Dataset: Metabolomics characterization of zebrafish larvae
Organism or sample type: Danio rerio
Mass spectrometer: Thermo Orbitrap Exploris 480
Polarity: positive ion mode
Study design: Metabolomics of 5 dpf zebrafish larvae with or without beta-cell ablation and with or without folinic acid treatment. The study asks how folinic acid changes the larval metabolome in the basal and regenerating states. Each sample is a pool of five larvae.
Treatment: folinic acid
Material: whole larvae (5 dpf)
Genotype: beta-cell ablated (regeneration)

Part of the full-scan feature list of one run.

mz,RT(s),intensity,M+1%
267.096,409,9.7e4,-
173.128,409,9.1e4,-
256.104,409,4.7e5,-
126.066,409,2.9e5,-
272.099,409,2.9e5,13
211.069,409,2.5e5,-
290.134,409,1.5e5,-
220.087,409,1.0e5,-
359.229,409,8.1e4,-
87.044,410,5.1e5,-
369.123,410,3.1e5,17
132.110,410,3.0e5,-
189.087,410,2.4e5,-
450.106,410,2.2e5,-
198.105,410,1.3e5,-
122.081,410,1.1e5,-
284.233,411,4.9e5,15
142.620,411,1.9e5,-
379.104,411,1.0e5,-
233.150,411,1.0e5,-
275.160,411,7.2e5,15
242.075,411,9.6e4,-
347.117,412,2.1e5,17
147.114,412,1.1e5,-
282.134,412,9.2e4,-
133.061,413,7.2e5,4
186.112,413,1.5e5,-
413.142,413,1.5e5,-
169.036,413,1.1e5,-
172.097,413,8.7e4,-
149.080,413,5.2e5,-
189.123,413,4.7e5,-
389.203,413,3.8e5,16
311.098,413,3.2e5,-
219.134,413,2.3e5,-
280.090,413,2.2e5,-
288.112,413,2.1e5,-
241.082,413,2.1e5,-
317.230,413,1.7e5,-
277.096,413,1.1e5,-
158.117,413,1.0e5,-
162.059,413,8.7e4,-
228.129,413,8.5e4,-
203.139,414,4.3e5,-
322.055,414,1.5e5,-
294.101,414,9.7e4,-
306.081,415,5.9e5,11
92.110,415,1.3e5,-
175.071,415,1.2e5,-
133.108,415,9.8e4,-
327.072,415,8.7e4,-
139.119,415,6.5e5,-
140.002,415,5.4e5,-
224.092,415,4.2e5,14
110.071,415,2.7e5,-
475.277,415,2.4e5,26
176.074,415,1.6e5,-
132.112,415,1.5e5,-
204.028,415,1.4e5,-
334.128,415,1.3e5,-
86.098,415,1.2e5,-
357.114,415,1.2e5,-
307.177,415,1.1e5,-
199.144,415,1.1e5,-
168.102,415,9.1e4,-
151.076,415,8.8e4,-
199.059,415,7.7e4,-
164.057,416,7.5e5,7
119.082,416,3.4e5,-
224.125,416,1.5e5,-
199.999,416,1.2e5,-
330.141,416,9.1e4,-
431.250,417,6.5e5,20
256.141,417,3.2e5,-
385.183,417,2.4e5,-
363.153,417,1.8e5,-
158.129,417,1.5e5,-
498.243,417,1.5e5,-
167.069,417,1.4e5,-
175.062,417,8.6e4,-
461.261,417,8.1e4,-
417.151,418,2.5e5,-
395.168,418,2.4e5,-
148.043,418,2.3e5,-
374.229,418,1.9e5,-
574.287,418,1.9e5,-
95.061,418,1.3e5,-
242.186,418,1.2e5,-
130.086,418,1.2e5,-
503.193,418,1.1e5,-
82.051,418,9.8e4,-
538.251,418,9.2e4,-
81.046,418,8.7e4,-
83.060,418,8.6e4,-
276.071,419,7.0e5,11
437.189,419,5.0e5,-
196.083,419,4.2e5,-
210.062,419,3.4e5,-
194.067,419,3.2e5,-
244.093,419,3.1e5,-
